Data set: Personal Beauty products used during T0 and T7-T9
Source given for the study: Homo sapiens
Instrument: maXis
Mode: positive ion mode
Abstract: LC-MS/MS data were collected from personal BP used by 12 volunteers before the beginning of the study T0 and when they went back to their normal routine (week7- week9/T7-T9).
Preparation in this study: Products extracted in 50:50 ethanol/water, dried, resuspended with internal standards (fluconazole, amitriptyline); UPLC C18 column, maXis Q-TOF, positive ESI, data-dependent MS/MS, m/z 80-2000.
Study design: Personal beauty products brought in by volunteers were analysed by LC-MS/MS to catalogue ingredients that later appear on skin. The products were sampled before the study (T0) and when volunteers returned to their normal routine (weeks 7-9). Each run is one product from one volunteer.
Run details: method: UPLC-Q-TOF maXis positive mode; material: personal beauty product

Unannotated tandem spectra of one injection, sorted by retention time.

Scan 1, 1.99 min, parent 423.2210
Peak m/z            relative abundance
---------------------------------------
228.9953            21
238.9443            41
277.1005            23
291.0380            38
297.1300            36
332.2190            25
334.7603            20
358.9557            34
363.0008            21
375.2531            21
393.1689            21
399.0007            35
421.2174            35
423.2196            100

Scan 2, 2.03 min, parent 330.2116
Peak m/z            relative abundance
---------------------------------------
101.0570            34
133.0966            18
145.0826            39
149.0582            42
151.0949            26
183.1654            26
207.1245            18
226.1345            19
229.2181            22
248.8509            18
306.0439            20
307.9632            22
313.1857            100
314.1888            53

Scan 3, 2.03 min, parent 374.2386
Peak m/z            relative abundance
---------------------------------------
105.0381            32
133.0873            25
145.0835            24
151.0940            32
161.1310            21
203.1852            28
295.1118            20
321.0600            34
321.1598            21
330.9232            19
345.2143            21
357.2129            100
358.2067            43
359.2233            39

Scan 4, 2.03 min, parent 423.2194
Peak m/z            relative abundance
---------------------------------------
114.0901            10
139.9762            7
149.0638            10
160.9973            7
246.0427            9
254.0491            7
283.1529            8
291.0347            10
303.0673            9
320.9674            9
332.2155            7
377.0925            8
397.9849            10
423.2191            100

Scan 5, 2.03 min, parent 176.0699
Peak m/z            relative abundance
---------------------------------------
97.9710             30
106.9916            49
116.9726            23
117.9357            20
119.0350            25
125.0032            31
132.0478            27
133.9300            15
150.0192            27
154.0563            24
157.0290            29
158.0023            27
160.1056            34
176.0718            100

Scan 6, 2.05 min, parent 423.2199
Peak m/z            relative abundance
---------------------------------------
105.9611            10
175.0434            10
229.0164            6
237.1103            6
243.0551            9
250.0880            10
255.9602            7
287.1610            6
340.2458            9
358.2066            8
359.2119            7
400.1890            9
421.1971            8
423.2194            100

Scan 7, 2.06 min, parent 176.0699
Peak m/z            relative abundance
---------------------------------------
106.9935            84
116.9737            35
124.9993            39
132.0455            38
133.9277            37
141.0885            39
147.1476            39
154.0620            54
158.0041            61
176.0701            100

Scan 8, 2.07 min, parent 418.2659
Peak m/z            relative abundance
---------------------------------------
89.0572             27
134.0842            26
145.0834            23
160.9872            26
171.1368            26
235.0333            33
248.9826            22
253.0077            22
349.1778            28
354.9707            26
383.1426            29
401.2374            67
402.2414            25
418.2653            100

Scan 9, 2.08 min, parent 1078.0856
Peak m/z            relative abundance
---------------------------------------
157.0842            100
159.1035            15
511.6106            10
552.6415            12
677.9529            7
721.1902            11
777.7314            8
787.0454            8
804.7396            12
827.1297            11
840.0035            11
845.8676            8
944.0242            7
994.3295            7

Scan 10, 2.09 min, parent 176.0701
Peak m/z            relative abundance
---------------------------------------
106.0306            22
106.9939            10
113.9882            14
125.1121            20
128.9547            22
132.0021            10
143.0148            14
150.0094            11
154.0562            58
157.9984            12
158.2045            9
160.0100            15
163.0266            18
176.0691            100

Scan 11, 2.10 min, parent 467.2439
Peak m/z            relative abundance
---------------------------------------
133.0893            21
212.9312            21
250.0157            13
288.1523            13
305.1438            13
349.1406            22
351.1456            25
351.1903            14
372.8195            15
373.1167            15
393.3897            18
407.2349            16
431.1903            14
467.2469            100

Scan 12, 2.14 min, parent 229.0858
Peak m/z            relative abundance
---------------------------------------
84.9593             12
101.0187            19
145.9708            19
151.0398            39
151.1071            3
153.0906            12
162.0053            11
204.9601            12
209.9509            13
211.1249            12
213.1981            15
229.0834            100

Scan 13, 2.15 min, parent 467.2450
Peak m/z            relative abundance
---------------------------------------
157.9946            15
218.0527            18
307.1125            12
344.1956            18
351.1270            19
357.2177            13
364.1229            18
375.2224            19
407.0103            15
419.7744            12
433.2817            21
465.1257            16
465.2887            11
467.2465            100

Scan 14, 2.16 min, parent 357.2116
Peak m/z            relative abundance
---------------------------------------
82.0383             18
89.0571             20
101.0603            21
118.0587            23
132.1506            17
133.0858            80
145.0843            47
176.9527            24
190.1205            23
231.0637            24
269.1730            23
313.1782            24
341.1006            20
357.2164            100

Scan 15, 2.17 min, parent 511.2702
Peak m/z            relative abundance
---------------------------------------
215.0861            13
263.0792            12
318.9794            14
351.9395            16
353.7393            12
354.1283            11
360.8451            11
362.0356            14
395.1699            12
398.1076            12
415.2411            15
495.0022            12
495.2897            18
511.2726            100

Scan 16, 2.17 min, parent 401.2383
Peak m/z            relative abundance
---------------------------------------
133.0879            89
145.0848            34
177.1167            36
189.1377            33
209.9162            47
255.0957            44
299.0830            36
305.0117            41
339.2051            44
354.1395            50
357.2042            41
383.2193            35
387.2196            38
401.2348            100

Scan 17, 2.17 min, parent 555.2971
Peak m/z            relative abundance
---------------------------------------
140.9893            13
232.0892            13
259.9992            14
331.1907            16
343.1083            14
433.9646            13
437.2008            12
501.2093            10
511.3990            14
518.8528            15
535.3195            13
545.2449            19
553.2724            11
555.2968            100

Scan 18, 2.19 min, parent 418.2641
Peak m/z            relative abundance
---------------------------------------
89.0568             23
133.0874            66
145.0930            25
151.0949            27
171.0995            22
189.1167            23
223.0568            27
265.0369            33
278.1705            23
377.2893            23
400.2884            23
401.2372            100
402.2370            49
418.2649            68

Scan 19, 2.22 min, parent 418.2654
Peak m/z            relative abundance
---------------------------------------
89.0572             17
101.0614            26
108.0442            17
133.0854            43
151.0974            25
177.1107            18
189.1132            19
207.1187            18
209.1365            18
239.1442            24
259.8583            21
295.1733            28
401.2389            100
402.2384            33

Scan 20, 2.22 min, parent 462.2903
Peak m/z            relative abundance
---------------------------------------
89.0553             26
133.0872            35
145.9180            25
177.1115            39
189.1159            31
221.1519            40
377.1658            28
420.0271            23
420.0882            26
445.2683            100
446.2621            34
448.8584            25
459.0533            39
462.2934            48

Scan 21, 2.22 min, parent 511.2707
Peak m/z            relative abundance
---------------------------------------
226.9453            16
267.0538            9
294.9582            11
318.8021            9
318.9228            4
353.1229            14
355.9865            18
368.0865            12
450.9625            11
471.9764            15
495.2767            12
509.1674            16
511.2730            100

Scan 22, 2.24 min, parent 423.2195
Peak m/z            relative abundance
---------------------------------------
133.0824            4
179.0348            4
183.0255            4
246.0801            5
297.0204            4
312.7893            6
327.2030            4
339.2235            6
344.2279            3
358.8503            5
405.1915            4
417.9557            5
421.2186            4
423.2213            100

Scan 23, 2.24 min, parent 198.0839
Peak m/z            relative abundance
---------------------------------------
110.0078            5
110.8748            4
145.0212            13
145.0499            8
154.0551            10
158.0070            6
162.8566            4
166.0663            8
167.0592            8
169.0410            8
176.0699            13
183.0873            6
188.1030            8
198.0828            100

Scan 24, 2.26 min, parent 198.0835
Peak m/z            relative abundance
---------------------------------------
97.9906             8
110.0287            12
128.9547            8
132.0432            8
145.0499            8
151.0900            9
154.0571            20
158.0820            10
164.9870            10
167.0618            8
176.0684            27
182.1015            8
189.0469            17
198.0840            100

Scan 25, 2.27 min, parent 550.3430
Peak m/z            relative abundance
---------------------------------------
113.0583            32
113.9840            31
133.0830            38
134.0861            37
189.1159            31
251.1454            31
313.1902            36
382.8858            34
393.2222            34
452.2340            30
489.2965            34
527.5055            34
533.3160            54
550.3459            100

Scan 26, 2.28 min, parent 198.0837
Peak m/z            relative abundance
---------------------------------------
100.9867            4
126.0405            4
154.0579            13
156.1384            4
158.0028            5
167.0926            4
175.0284            4
176.0152            3
176.0674            11
176.9766            3
178.0625            3
180.9658            4
194.9838            4
198.0836            100

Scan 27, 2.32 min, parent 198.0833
Peak m/z            relative abundance
---------------------------------------
98.9059             6
125.0010            5
132.0433            6
139.0534            6
145.0549            12
154.0539            7
157.0116            6
163.0216            5
167.0619            6
174.0768            6
176.0665            9
178.0626            5
189.0421            7
198.0815            100

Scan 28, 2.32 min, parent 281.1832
Peak m/z            relative abundance
---------------------------------------
99.0800             21
126.0515            44
156.1360            32
165.1275            28
178.1211            46
179.1173            23
191.1801            14
205.0741            15
206.0260            16
222.8135            19
223.1796            40
265.1462            16
265.2603            10
281.1867            100

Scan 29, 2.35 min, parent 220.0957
Peak m/z            relative abundance
---------------------------------------
90.9773             5
121.0607            6
154.0507            9
162.0662            4
178.1210            4
186.9570            6
198.0822            10
200.8627            3
207.0575            6
220.0945            100

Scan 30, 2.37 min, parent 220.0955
Peak m/z            relative abundance
---------------------------------------
127.1125            8
141.9826            6
145.0500            7
147.0320            9
150.0119            6
161.0932            8
171.0320            9
176.0786            7
177.0296            7
183.1143            6
198.0827            15
212.0793            9
214.1805            6
220.0960            100

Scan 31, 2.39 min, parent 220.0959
Peak m/z            relative abundance
---------------------------------------
112.9907            4
145.0143            5
145.0475            5
154.0542            6
166.1099            5
167.0643            11
176.0699            10
189.0722            4
191.0592            4
198.0843            11
198.1109            5
200.0744            5
205.0427            4
220.0964            100

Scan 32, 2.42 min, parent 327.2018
Peak m/z            relative abundance
---------------------------------------
119.0697            36
133.0858            47
133.1054            50
173.9955            43
175.1013            33
182.9852            39
195.1256            32
220.8741            36
239.0551            32
241.8696            57
285.2744            32
289.8185            35
293.1548            40
327.2057            100

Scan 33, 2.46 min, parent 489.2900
Peak m/z            relative abundance
---------------------------------------
133.0849            100
145.0906            26
146.0933            24
177.1143            25
181.0541            23
187.0955            32
189.1113            65
349.9955            28
413.7033            28
423.2232            45
441.1918            29
470.9318            31
475.2785            58
489.2913            51

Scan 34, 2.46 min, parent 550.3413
Peak m/z            relative abundance
---------------------------------------
101.0593            40
187.0983            33
189.1187            23
207.1832            23
233.1414            31
274.1039            24
351.1382            23
403.4487            23
462.1123            28
526.9872            33
527.4814            23
531.4905            23
533.3192            100
550.3448            84

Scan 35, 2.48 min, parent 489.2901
Peak m/z            relative abundance
---------------------------------------
89.0759             28
119.0718            20
133.0860            31
145.0890            19
187.0982            19
189.1156            27
195.1254            23
233.1426            20
239.1487            19
259.1537            21
445.2030            34
445.2513            30
455.1726            21
489.2882            100

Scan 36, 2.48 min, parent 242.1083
Peak m/z            relative abundance
---------------------------------------
109.1006            8
114.9560            7
154.0637            10
163.0266            8
167.0631            9
189.0831            7
190.0684            8
198.0825            9
217.0293            8
219.0518            11
220.1016            10
225.0386            7
225.9700            7
242.1081            100

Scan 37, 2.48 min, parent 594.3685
Peak m/z            relative abundance
---------------------------------------
89.0653             27
101.0566            22
133.0861            100
134.0865            24
145.0868            28
177.1087            29
233.1322            20
276.8590            24
462.9973            20
532.9763            21
577.3437            73
577.4634            23
578.3429            27
594.3702            82

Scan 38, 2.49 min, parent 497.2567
Peak m/z            relative abundance
---------------------------------------
133.0847            10
177.1194            11
197.8116            10
209.1134            10
265.1599            11
324.9901            10
351.1717            11
366.9507            11
378.0465            10
397.2395            9
406.2165            8
437.6915            10
495.0421            8
497.2583            100

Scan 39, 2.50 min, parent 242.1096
Peak m/z            relative abundance
---------------------------------------
139.0487            4
145.0499            5
154.0574            6
161.0604            4
176.0669            9
180.1351            4
184.9319            4
189.0449            8
189.0765            4
198.0826            4
203.1909            4
220.0942            14
226.7687            6
242.1089            100

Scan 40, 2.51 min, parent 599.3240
Peak m/z            relative abundance
---------------------------------------
89.0590             5
187.0004            5
213.0784            5
223.0272            5
263.9635            5
308.0993            5
483.2155            6
485.1095            6
505.1898            10
540.5576            6
557.1418            5
557.2451            5
596.3682            5
599.3237            100

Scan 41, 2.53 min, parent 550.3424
Peak m/z            relative abundance
---------------------------------------
101.0573            41
133.0868            36
145.0859            26
295.1835            24
369.1056            24
451.2113            23
451.2581            27
496.0114            24
518.9708            25
531.5043            24
533.3162            100
533.4034            23
534.3152            28
550.3437            98

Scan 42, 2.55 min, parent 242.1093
Peak m/z            relative abundance
---------------------------------------
110.1058            3
139.0509            3
153.0548            3
154.0563            4
167.0649            8
177.9776            2
189.0736            3
198.0821            5
201.1753            3
208.0511            2
220.0979            12
226.1344            3
231.0607            2
242.1097            100

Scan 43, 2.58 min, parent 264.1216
Peak m/z            relative abundance
---------------------------------------
137.0051            9
139.0393            10
154.0579            15
175.1328            8
189.0443            19
189.0785            15
198.0942            11
207.0288            10
207.0517            9
220.0948            11
221.0957            10
233.0708            17
242.1039            13
264.1219            100

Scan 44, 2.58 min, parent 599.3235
Peak m/z            relative abundance
---------------------------------------
211.0874            9
241.0479            7
261.0390            7
335.7870            8
411.9585            8
448.8121            8
483.2227            13
505.1895            6
521.3331            7
565.1003            7
596.3906            6
597.2016            6
597.2405            8
599.3218            100

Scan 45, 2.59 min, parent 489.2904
Peak m/z            relative abundance
---------------------------------------
89.0588             29
101.0627            9
133.0858            51
134.0886            8
145.0840            15
146.0958            7
177.1138            17
189.1148            24
195.1208            11
215.1301            7
233.1398            11
401.2359            11
424.1688            9
489.2882            100

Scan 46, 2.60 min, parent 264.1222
Peak m/z            relative abundance
---------------------------------------
112.9950            10
126.1350            11
132.0434            10
145.0524            11
154.0564            10
175.0698            10
193.0374            9
205.1226            10
220.0948            12
234.0744            10
234.9999            9
242.1129            11
247.2386            10
264.1229            100

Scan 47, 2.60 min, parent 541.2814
Peak m/z            relative abundance
---------------------------------------
133.0871            18
341.9350            10
448.2734            11
451.5013            10
453.3046            12
460.2826            21
498.4849            24
498.9959            13
507.4966            11
507.5289            10
516.5014            10
519.0119            11
539.2299            11
541.2817            100

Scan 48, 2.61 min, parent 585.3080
Peak m/z            relative abundance
---------------------------------------
145.0883            6
287.1512            6
303.0571            7
319.2000            6
335.3865            6
359.9473            10
375.2112            7
463.2487            10
504.8482            7
520.0178            7
528.7583            7
583.1999            41
583.2589            7
585.3074            100

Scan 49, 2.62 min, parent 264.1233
Peak m/z            relative abundance
---------------------------------------
139.0441            4
161.0050            4
167.0637            7
189.0759            12
198.0821            7
201.0459            4
207.0517            4
220.0946            5
233.0687            5
241.1036            4
242.1117            13
243.1142            4
245.0625            7
264.1225            100

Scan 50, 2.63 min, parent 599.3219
Peak m/z            relative abundance
---------------------------------------
189.1160            13
288.7501            14
290.9874            11
331.1404            15
334.6624            15
440.0407            14
445.1389            14
450.7348            11
520.3351            11
538.1986            14
574.5058            10
581.3495            12
597.4060            10
599.3227            100

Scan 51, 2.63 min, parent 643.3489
Peak m/z            relative abundance
---------------------------------------
219.0550            13
255.0532            12
286.0472            11
303.0501            13
363.0618            12
374.1952            11
415.2739            13
439.1738            10
467.2722            11
545.7655            12
550.1724            12
550.2250            13
585.3083            13
643.3504            100

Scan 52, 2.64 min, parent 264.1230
Peak m/z            relative abundance
---------------------------------------
109.0633            3
163.0394            3
167.0619            3
174.0637            3
181.9004            3
181.9728            4
189.0400            6
189.0746            5
198.0818            3
201.0430            3
220.0963            6
242.1091            11
245.0740            4
264.1226            100

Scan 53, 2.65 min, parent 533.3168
Peak m/z            relative abundance
---------------------------------------
89.0622             34
133.0842            45
171.1048            16
177.1113            30
189.1121            33
190.1152            29
233.1433            21
239.1475            22
275.0989            17
295.1734            23
467.3323            18
489.2977            16
513.2354            16
533.3156            100

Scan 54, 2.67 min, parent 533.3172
Peak m/z            relative abundance
---------------------------------------
80.0020             15
89.0601             27
133.0832            33
133.1054            17
177.1075            41
190.1371            15
207.1318            14
221.1490            16
255.0642            19
265.1633            21
277.1669            15
295.1793            14
339.2032            14
533.3128            100

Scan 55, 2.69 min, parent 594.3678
Peak m/z            relative abundance
---------------------------------------
114.1008            26
133.0856            64
145.0811            21
177.1140            35
189.1077            19
285.0461            19
350.9520            21
474.8052            19
497.2962            25
545.2405            19
576.3463            21
577.3434            50
578.3434            35
594.3657            100

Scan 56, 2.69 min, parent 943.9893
Peak m/z            relative abundance
---------------------------------------
224.9313            22
420.9484            24
435.8221            19
498.4984            27
558.2029            21
573.1388            23
677.9722            31
751.5767            24
765.1481            21
777.3436            24
844.0995            23
917.0873            27
922.0179            21
943.9909            100

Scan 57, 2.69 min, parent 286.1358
Peak m/z            relative abundance
---------------------------------------
113.0584            8
121.0650            8
161.0682            10
176.0654            8
189.0394            7
189.0804            8
207.0602            7
233.1020            8
242.1070            11
245.0801            9
251.1077            8
263.0816            8
264.1261            13
286.1360            100

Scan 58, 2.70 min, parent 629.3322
Peak m/z            relative abundance
---------------------------------------
101.0567            7
224.0645            6
259.8519            7
283.1161            7
295.1972            6
463.2627            8
474.7662            7
507.2796            6
527.3007            6
583.2681            6
609.3548            13
627.2307            14
627.3179            10
629.3347            100

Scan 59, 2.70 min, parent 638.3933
Peak m/z            relative abundance
---------------------------------------
133.0879            65
145.0883            47
177.1115            39
189.1202            49
303.0500            41
349.0664            50
515.3225            45
538.2998            45
543.2695            41
567.1152            45
569.3140            42
621.3688            53
634.0383            46
638.4025            100

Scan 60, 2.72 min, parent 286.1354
Peak m/z            relative abundance
---------------------------------------
89.0590             4
139.1142            4
152.9528            4
167.0566            5
189.0757            8
198.0885            4
211.0872            5
219.0532            4
220.0914            4
233.0684            4
244.1069            4
264.1192            10
278.8439            4
286.1356            100
